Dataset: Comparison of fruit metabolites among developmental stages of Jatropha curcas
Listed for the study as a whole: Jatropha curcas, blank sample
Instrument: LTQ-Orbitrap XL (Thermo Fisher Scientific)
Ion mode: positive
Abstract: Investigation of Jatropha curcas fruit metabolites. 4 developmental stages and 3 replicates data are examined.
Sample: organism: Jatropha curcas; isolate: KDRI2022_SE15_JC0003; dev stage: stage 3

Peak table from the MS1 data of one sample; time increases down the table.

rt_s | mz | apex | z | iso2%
343 | 398.994 | 5.2e4 | - | -
343 | 512.948 | 4.9e4 | - | -
343 | 332.967 | 4.7e4 | - | -
343 | 468.826 | 4.5e4 | - | -
343 | 702.996 | 4.4e4 | - | -
343 | 291.048 | 3.4e4 | - | -
343 | 179.064 | 3.3e4 | - | -
343 | 159.025 | 3.3e4 | - | -
343 | 179.514 | 3.0e4 | - | -
344 | 498.959 | 3.6e5 | - | -
344 | 441.100 | 2.9e5 | - | -
344 | 198.097 | 2.8e5 | - | -
344 | 612.827 | 2.7e5 | - | -
344 | 181.071 | 2.7e5 | - | -
344 | 665.039 | 2.1e5 | 1 | -
344 | 294.938 | 2.1e5 | - | -
344 | 286.113 | 1.9e5 | - | -
344 | 490.978 | 1.9e5 | - | -
344 | 130.049 | 1.8e5 | - | -
344 | 392.915 | 1.7e5 | - | -
344 | 617.133 | 1.6e5 | - | -
344 | 459.111 | 1.5e5 | - | -
344 | 454.829 | 1.3e5 | - | -
344 | 188.067 | 1.3e5 | - | -
344 | 187.126 | 1.2e5 | - | -
344 | 332.894 | 1.1e5 | - | -
344 | 377.024 | 1.1e5 | - | -
344 | 203.053 | 1.1e5 | - | -
344 | 204.027 | 9.8e4 | - | -
344 | 414.884 | 8.6e4 | - | -
344 | 455.079 | 7.1e4 | - | -
344 | 234.917 | 6.6e4 | - | -
344 | 161.021 | 6.2e4 | - | -
344 | 502.986 | 5.7e4 | - | -
344 | 163.071 | 5.4e4 | - | -
344 | 109.028 | 5.2e4 | - | -
344 | 361.134 | 4.8e4 | - | -
344 | 178.036 | 4.1e4 | - | -
344 | 192.087 | 3.2e4 | - | -
346 | 173.021 | 2.7e5 | - | -
346 | 216.063 | 2.1e5 | - | -
346 | 100.988 | 1.6e5 | - | -
346 | 164.055 | 1.2e5 | - | -
346 | 175.090 | 8.9e4 | - | -
346 | 348.857 | 7.0e4 | - | -
346 | 859.404 | 6.6e4 | 2 | -
346 | 336.907 | 5.5e4 | - | -
346 | 281.247 | 5.4e4 | - | -
346 | 236.165 | 4.8e4 | - | -
346 | 423.090 | 4.2e4 | - | -
346 | 236.178 | 3.9e4 | - | -
346 | 418.877 | 3.4e4 | - | -
346 | 170.056 | 3.2e4 | - | -
346 | 141.031 | 3.1e4 | - | -
348 | 476.161 | 2.8e5 | - | -
348 | 314.108 | 2.6e5 | - | -
348 | 232.022 | 2.6e5 | - | -
348 | 134.048 | 2.6e5 | - | -
348 | 700.100 | 2.0e5 | 1 | -
348 | 134.050 | 1.3e5 | - | -
348 | 465.931 | 1.2e5 | - | -
348 | 647.887 | 1.1e5 | - | -
348 | 134.053 | 1.1e5 | - | -
348 | 308.000 | 8.8e4 | - | -
348 | 367.954 | 8.7e4 | - | -
348 | 210.977 | 8.5e4 | - | -
348 | 563.908 | 8.4e4 | - | -
348 | 309.997 | 8.3e4 | - | -
348 | 310.914 | 8.1e4 | - | -
348 | 134.038 | 7.6e4 | - | -
348 | 652.193 | 7.1e4 | - | -
348 | 134.037 | 6.6e4 | - | -
348 | 134.052 | 5.8e4 | - | -
348 | 297.058 | 5.7e4 | - | -
348 | 556.128 | 4.0e4 | - | -
348 | 527.913 | 3.9e4 | - | -
348 | 172.153 | 3.2e4 | - | -
348 | 294.264 | 3.1e4 | - | -
348 | 908.393 | 3.0e4 | 2 | -
350 | 451.933 | 2.8e5 | - | -
350 | 561.013 | 2.1e5 | - | -
350 | 365.059 | 2.1e5 | - | -
350 | 463.036 | 2.1e5 | - | -
350 | 172.001 | 1.6e5 | - | -
350 | 135.042 | 1.3e5 | - | -
350 | 534.020 | 8.9e4 | - | -
350 | 147.068 | 5.2e4 | - | -
350 | 526.038 | 4.8e4 | - | -
350 | 364.064 | 4.4e4 | - | -
350 | 587.866 | 4.2e4 | - | -
351 | 148.074 | 2.5e5 | - | -
351 | 407.106 | 1.2e5 | - | -
351 | 101.071 | 9.9e4 | - | -
351 | 291.130 | 4.0e4 | - | -
353 | 148.060 | 2.3e5 | - | -
353 | 147.080 | 2.3e5 | - | -
353 | 244.998 | 1.2e5 | - | -
353 | 147.082 | 1.1e5 | - | -
353 | 134.048 | 9.0e4 | - | -
353 | 551.352 | 8.9e4 | 2 | -
